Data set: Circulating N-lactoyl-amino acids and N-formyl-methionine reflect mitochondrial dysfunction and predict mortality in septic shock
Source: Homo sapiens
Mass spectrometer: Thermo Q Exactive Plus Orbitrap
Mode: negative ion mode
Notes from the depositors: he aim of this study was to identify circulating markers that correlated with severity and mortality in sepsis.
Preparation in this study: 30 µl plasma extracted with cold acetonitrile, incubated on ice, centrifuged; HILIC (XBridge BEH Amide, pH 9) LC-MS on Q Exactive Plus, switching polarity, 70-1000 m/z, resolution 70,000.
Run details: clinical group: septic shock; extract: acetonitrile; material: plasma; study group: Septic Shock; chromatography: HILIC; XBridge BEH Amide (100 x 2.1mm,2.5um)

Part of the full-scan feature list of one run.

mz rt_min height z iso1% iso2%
199.098 4.72 4.8e5 1 12 -
245.043 4.72 4.1e5 - - -
264.035 4.72 2.9e5 - - -
577.068 4.72 2.0e5 - - -
546.130 4.72 1.9e5 - - -
266.015 4.72 1.3e5 - - -
426.102 4.72 1.2e5 - - -
247.041 4.72 1.2e5 - - -
272.063 4.72 1.2e5 - - -
225.077 4.72 1.1e5 - - -
250.567 4.72 1.0e5 - - -
239.991 4.72 9.9e4 - - -
229.119 4.72 9.4e4 - - -
322.078 4.72 9.3e4 - - -
226.058 4.72 7.4e4 - - -
396.120 4.72 6.5e4 - - -
469.057 4.72 6.5e4 - - -
140.072 4.72 6.0e4 - - -
555.245 4.72 5.9e4 - - -
490.072 4.72 5.8e4 - - -
322.066 4.74 1.9e5 - - -
182.113 4.74 1.5e5 - - -
403.122 4.74 1.5e5 - - -
349.052 4.74 1.3e5 - - -
499.194 4.74 1.2e5 - - -
189.077 4.74 1.0e5 - - -
472.103 4.74 9.6e4 - - -
90.010 4.74 7.0e4 - - -
257.140 4.74 5.6e4 - - -
643.371 4.74 5.5e4 - - -
365.072 4.76 7.6e5 1 9 -
198.023 4.76 6.7e5 1 9 -
561.120 4.76 5.6e5 1 22 -
259.013 4.76 5.0e5 - - -
592.075 4.76 3.7e5 1 23 -
162.023 4.76 3.4e5 - - -
510.105 4.76 2.8e5 1 23 -
211.002 4.76 2.8e5 - - -
214.102 4.76 2.7e5 - - -
397.116 4.76 2.6e5 - - -
112.015 4.76 2.5e5 - - -
305.039 4.76 2.2e5 - - -
501.136 4.76 1.8e5 - - -
403.027 4.76 1.7e5 - - -
766.142 4.76 1.7e5 - - -
385.088 4.76 1.6e5 - - -
378.081 4.76 1.1e5 - - -
222.135 4.76 1.0e5 - - -
105.038 4.76 5.8e4 - - -
367.106 4.78 4.6e5 - - -
122.000 4.78 2.7e5 - - -
111.031 4.78 2.7e5 - - -
166.003 4.78 1.7e5 - - -
281.045 4.78 1.6e5 - - -
140.023 4.78 1.5e5 - - -
262.070 4.78 1.3e5 - - -
366.109 4.78 1.3e5 - - -
410.148 4.78 1.1e5 - - -
405.138 4.78 1.1e5 - - -
92.975 4.78 9.7e4 - - -
352.082 4.78 7.7e4 - - -
468.172 4.78 7.0e4 - - -
264.073 4.78 6.1e4 - - -
163.040 4.78 5.8e4 - - -
117.929 4.78 5.6e4 - - -
244.094 4.80 1.4e6 1 11 -
154.062 4.80 7.5e5 - - -
217.083 4.80 4.5e5 - - -
116.929 4.80 3.8e5 - - -
324.094 4.80 3.4e5 1 21 -
705.177 4.80 2.2e5 - - -
736.131 4.80 2.0e5 - - -
324.073 4.80 1.4e5 - - -
228.063 4.80 1.3e5 - - -
544.148 4.80 1.0e5 - - -
122.025 4.80 7.7e4 - - -
372.128 4.80 7.6e4 - - -
157.051 4.80 6.6e4 - - -
136.040 4.80 6.4e4 - - -
531.110 4.82 9.2e5 1 21 -
187.036 4.82 8.3e5 1 7 -
514.137 4.82 4.5e5 1 27 -
571.190 4.82 4.0e5 - - -
236.060 4.82 3.9e5 - - -
683.194 4.82 3.7e5 1 36 -
165.023 4.82 3.1e5 - - -
654.162 4.82 2.4e5 - - -
469.183 4.82 1.7e5 - - -
389.084 4.82 1.6e5 - - -
377.137 4.82 1.4e5 - - -
513.141 4.82 1.4e5 - - -
536.162 4.82 1.1e5 - - -
880.187 4.82 1.1e5 - - -
278.981 4.82 9.3e4 - - -
466.121 4.82 9.1e4 - - -
334.126 4.82 8.8e4 - - -
295.103 4.82 5.6e4 - - -
158.989 4.82 5.5e4 - - -
96.960 4.82 5.3e4 - - -
348.070 4.84 7.0e5 1 14 -
426.014 4.84 6.4e5 1 24 -
516.184 4.84 5.7e5 1 28 -
146.082 4.84 5.5e5 1 9 -
506.152 4.84 5.4e5 1 21 -
72.579 4.84 5.3e5 - - -
504.136 4.84 4.5e5 1 20 -
200.969 4.84 3.1e5 - - -
691.140 4.84 2.2e5 - - -
152.996 4.84 2.1e5 - - -
112.937 4.84 2.0e5 - - -
198.992 4.84 1.8e5 - - -
195.087 4.84 1.7e5 - - -
107.038 4.84 1.5e5 - - -
410.050 4.84 1.4e5 - - -
171.030 4.84 1.3e5 - - -
80.965 4.84 1.3e5 - - -
362.065 4.84 1.1e5 - - -
72.577 4.84 1.1e5 - - -
246.992 4.84 9.2e4 - - -
549.047 4.84 7.9e4 - - -
158.939 4.84 7.6e4 - - -
364.044 4.84 6.9e4 - - -
150.055 4.86 1.4e6 - - -
520.113 4.86 6.5e5 - - -
350.109 4.86 6.4e5 1 17 -
175.025 4.86 4.3e5 - - -
483.148 4.86 4.2e5 1 27 -
136.007 4.86 2.7e5 - - -
212.953 4.86 2.3e5 - - -
191.020 4.86 2.1e5 - - -
134.028 4.86 1.9e5 - - -
200.986 4.86 1.8e5 - - -
485.178 4.86 1.7e5 - - -
187.098 4.86 1.0e5 - - -
194.906 4.86 1.0e5 - - -
81.524 4.86 9.1e4 - - -
408.091 4.86 8.6e4 - - -
455.131 4.88 4.6e5 - - -
218.103 4.88 4.3e5 - - -
473.142 4.88 3.0e5 - - -
215.104 4.88 2.8e5 - - -
220.065 4.88 2.3e5 - - -
84.951 4.88 1.8e5 - - -
503.098 4.88 1.7e5 - - -
98.949 4.88 1.6e5 - - -
484.125 4.88 1.5e5 - - -
145.051 4.88 1.3e5 - - -
198.075 4.88 1.0e5 - - -
476.141 4.88 9.9e4 - - -
115.004 4.88 7.0e4 - - -
83.025 4.90 1.2e6 - - -
101.061 4.90 9.5e5 - - -
473.085 4.90 8.4e5 - - -
257.078 4.90 8.4e5 - - -
227.961 4.90 7.7e5 - - -
176.002 4.90 7.1e5 - - -
271.004 4.90 6.1e5 - - -
82.954 4.90 5.1e5 - - -
129.032 4.90 3.9e5 - - -
477.113 4.90 3.3e5 - - -
381.067 4.90 2.6e5 - - -
79.957 4.90 2.6e5 - - -
156.053 4.90 2.4e5 - - -
291.109 4.90 2.2e5 - - -
104.036 4.90 1.8e5 - - -
357.083 4.90 1.2e5 - - -
380.070 4.90 9.4e4 - - -
84.046 4.90 9.0e4 - - -
371.065 4.90 7.7e4 - - -
125.900 4.90 6.0e4 - - -
310.115 4.92 8.4e5 1 11 -
174.077 4.92 5.9e5 - - -
210.038 4.92 3.7e5 - - -
337.095 4.92 3.6e5 - - -
333.057 4.92 3.2e5 - - -
275.032 4.92 3.0e5 - - -
150.017 4.92 2.8e5 - - -
88.041 4.92 2.3e5 - - -
134.895 4.92 1.9e5 - - -
279.109 4.92 1.7e5 - - -
339.092 4.92 1.7e5 - - -
281.067 4.92 1.5e5 - - -
245.971 4.92 9.4e4 - - -
206.010 4.92 8.2e4 - - -
365.090 4.92 7.1e4 - - -
194.017 4.92 7.0e4 - - -
218.067 4.92 6.9e4 - - -
176.056 4.94 7.3e5 1 10 -
102.020 4.94 7.3e5 - - -
185.057 4.94 6.9e5 - - -
217.048 4.94 4.2e5 - - -
223.098 4.94 3.1e5 - - -
338.109 4.94 2.5e5 - - -
333.099 4.94 1.9e5 - - -
339.111 4.94 1.6e5 - - -
629.354 4.94 1.4e5 - - -
285.095 4.94 1.3e5 - - -
433.208 4.94 7.4e4 - - -
255.088 4.94 7.2e4 - - -
304.085 4.94 7.1e4 - - -
204.088 4.96 9.0e5 - - -
334.095 4.96 8.1e5 1 14 15
326.109 4.96 8.0e5 - - -
367.105 4.96 7.1e5 1 13 -
173.057 4.96 5.8e5 - - -
369.121 4.96 4.4e5 1 21 -
336.111 4.96 4.3e5 - - -
93.002 4.96 3.8e5 - - -
328.125 4.96 3.7e5 - - -
529.204 4.96 3.7e5 - - -
331.072 4.96 3.2e5 - - -
349.125 4.96 2.9e5 - - -
183.052 4.96 2.2e5 - - -
100.041 4.96 1.8e5 - - -
366.109 4.96 1.7e5 - - -
190.072 4.96 1.6e5 - - -
234.976 4.96 1.5e5 - - -
290.088 4.96 1.3e5 - - -
147.043 4.96 1.3e5 - - -
192.034 4.96 1.3e5 - - -
153.031 4.96 1.2e5 - - -
159.078 4.96 9.9e4 - - -
123.056 4.96 8.4e4 - - -
293.099 4.96 7.9e4 - - -
149.052 4.96 7.7e4 - - -
158.119 4.98 7.1e5 - - -
589.272 4.98 6.2e5 - - -
247.094 4.98 5.5e5 - - -
202.109 4.98 4.3e5 - - -
180.034 4.98 4.2e5 - - -
102.056 4.98 4.1e5 - - -
230.115 4.98 3.5e5 - - -
348.102 4.98 2.7e5 - - -
262.130 4.98 2.4e5 - - -
218.140 4.98 2.2e5 - - -
235.082 4.98 1.9e5 - - -
365.122 4.98 1.7e5 - - -
163.025 4.98 1.4e5 - - -
263.024 4.98 7.6e4 - - -
175.061 4.98 7.3e4 - - -
151.076 4.98 5.4e4 - - -
171.078 5.00 9.7e5 - - -
160.062 5.00 6.7e5 - - -
142.051 5.00 4.8e5 - - -
213.125 5.00 4.4e5 - - -
225.077 5.00 4.1e5 - - -
201.113 5.00 3.6e5 - - -
123.046 5.00 2.6e5 - - -
223.061 5.00 1.8e5 - - -
709.251 5.00 9.3e4 - - -
118.041 5.01 1.2e6 - - -
128.072 5.01 1.1e6 - - -
183.040 5.01 4.8e5 - - -
283.068 5.01 3.7e5 - - -
241.980 5.01 3.2e5 - - -
233.039 5.01 2.9e5 - - -
213.113 5.01 2.0e5 - - -
177.077 5.01 1.3e5 - - -
369.055 5.03 8.3e5 - - -
287.107 5.03 5.2e5 - - -
545.245 5.03 2.1e5 - - -
276.092 5.03 1.4e5 - - -
195.066 5.03 8.9e4 - - -
342.596 5.05 1.0e6 - - -
199.098 5.05 5.2e5 - - -
528.117 5.05 4.3e5 - - -
196.059 5.05 4.2e5 - - -
776.548 5.05 4.0e5 - - -
147.066 5.05 3.1e5 - - -
100.004 5.05 1.1e5 - - -
300.139 5.07 7.8e5 - - -
269.088 5.07 6.8e5 - - -
110.045 5.07 2.8e5 - - -
275.108 5.07 2.7e5 - - -
182.997 5.07 2.3e5 - - -
120.045 5.07 1.6e5 - - -
259.013 5.09 1.4e6 - - -
314.119 5.09 1.1e6 - - -
200.953 5.09 6.4e5 - - -
351.141 5.09 6.3e5 - - -
185.057 5.09 6.0e5 - - -
231.099 5.09 5.7e5 - - -
187.036 5.09 5.5e5 - - -
272.098 5.09 4.7e5 - - -
200.986 5.09 4.5e5 - - -
230.013 5.09 4.4e5 - - -
506.152 5.09 4.2e5 - - -
241.093 5.09 4.1e5 - - -
283.103 5.09 3.9e5 - - -
236.060 5.09 3.7e5 - - -
203.068 5.09 3.3e5 - - -
222.047 5.09 3.3e5 - - -
84.009 5.09 2.3e5 - - -
241.108 5.09 2.1e5 - - -
77.015 5.09 2.0e5 - - -
110.025 5.09 1.2e5 - - -
318.114 5.11 1.3e6 - - -
139.026 5.11 1.3e6 - - -
191.056 5.11 1.3e6 - - -
116.929 5.11 1.2e6 - - -
184.098 5.11 9.7e5 - - -
126.020 5.11 9.7e5 - - -
86.025 5.11 9.0e5 - - -
220.050 5.11 8.7e5 - - -
305.119 5.11 8.3e5 - - -
432.627 5.11 8.2e5 2 77 -
169.062 5.11 7.7e5 - - -
280.086 5.11 7.0e5 - - -
269.033 5.11 6.8e5 - - -
449.096 5.11 6.7e5 - - -
435.637 5.11 6.3e5 2 49 -
473.124 5.11 6.1e5 - - -
351.036 5.11 5.8e5 - - -
345.606 5.11 5.2e5 - - -
219.045 5.11 4.9e5 - - -
394.136 5.11 4.2e5 - - -
242.052 5.11 4.0e5 - - -
343.097 5.11 3.8e5 - - -
145.062 5.11 3.8e5 - - -
264.072 5.11 3.3e5 - - -
364.161 5.11 2.4e5 - - -
329.109 5.13 1.4e6 1 24 -
135.081 5.13 1.2e6 - - -
541.266 5.13 8.8e5 - - -
193.072 5.13 8.3e5 - - -
325.135 5.13 7.8e5 - - -
452.223 5.13 7.4e5 - - -
218.067 5.13 7.3e5 - - -
335.129 5.13 6.5e5 - - -
317.109 5.13 5.7e5 - - -
266.140 5.13 4.6e5 - - -
285.083 5.13 3.0e5 - - -
179.094 5.13 3.0e5 - - -
237.091 5.13 3.0e5 - - -
243.135 5.13 2.0e5 - - -
139.051 5.15 1.2e6 - - -
187.072 5.15 9.5e5 - - -
271.067 5.15 9.2e5 - - -
219.064 5.15 7.6e5 - - -
158.046 5.15 7.4e5 - - -
76.023 5.15 7.3e5 - - -
153.092 5.15 5.5e5 - - -
382.183 5.15 5.1e5 - - -
404.219 5.15 4.2e5 - - -
94.039 5.15 2.3e5 - - -
171.066 5.15 2.2e5 - - -
104.062 5.15 1.9e5 - - -
183.070 5.17 1.1e6 - - -
148.052 5.17 7.6e5 - - -
356.099 5.17 5.1e5 - - -
104.035 5.17 5.1e5 - - -
107.035 5.17 4.8e5 - - -
76.040 5.17 4.2e5 - - -
261.059 5.17 4.0e5 - - -
377.146 5.17 3.6e5 - - -
151.026 5.17 3.1e5 - - -
152.056 5.17 2.7e5 - - -
289.124 5.17 1.8e5 - - -
249.056 5.17 1.4e5 - - -
346.108 5.17 1.4e5 - - -
326.109 5.19 1.3e6 - - -
166.062 5.19 1.2e6 - - -
227.087 5.19 1.1e6 - - -
366.109 5.19 9.6e5 - - -
371.160 5.19 8.6e5 - - -
117.038 5.19 8.5e5 - - -
187.080 5.19 8.3e5 - - -
225.061 5.19 8.1e5 - - -
99.009 5.19 7.3e5 - - -
244.094 5.19 7.1e5 - - -
115.040 5.19 7.1e5 - - -
320.110 5.19 7.1e5 - - -
97.030 5.19 6.9e5 - - -
187.098 5.19 6.1e5 - - -
246.075 5.19 5.9e5 - - -
153.017 5.19 5.4e5 - - -
122.045 5.19 5.2e5 - - -
231.082 5.19 4.9e5 - - -
332.129 5.19 4.2e5 - - -
388.071 5.19 4.2e5 - - -
99.045 5.19 4.0e5 - - -
102.046 5.19 3.6e5 - - -
120.057 5.19 3.0e5 - - -
227.079 5.19 2.9e5 - - -
253.056 5.19 2.6e5 - - -
256.050 5.19 2.5e5 - - -
290.070 5.19 2.3e5 - - -
248.072 5.19 2.2e5 - - -
88.004 5.19 2.0e5 - - -
223.056 5.19 1.9e5 - - -
111.009 5.19 1.9e5 - - -
91.004 5.19 1.9e5 - - -
204.052 5.19 1.7e5 - - -
127.002 5.19 1.6e5 - - -
183.061 5.19 1.5e5 - - -
215.068 5.21 8.9e5 - - -
233.078 5.21 8.1e5 - - -
372.130 5.21 7.2e5 - - -
190.072 5.21 7.0e5 - - -
379.146 5.21 5.1e5 - - -
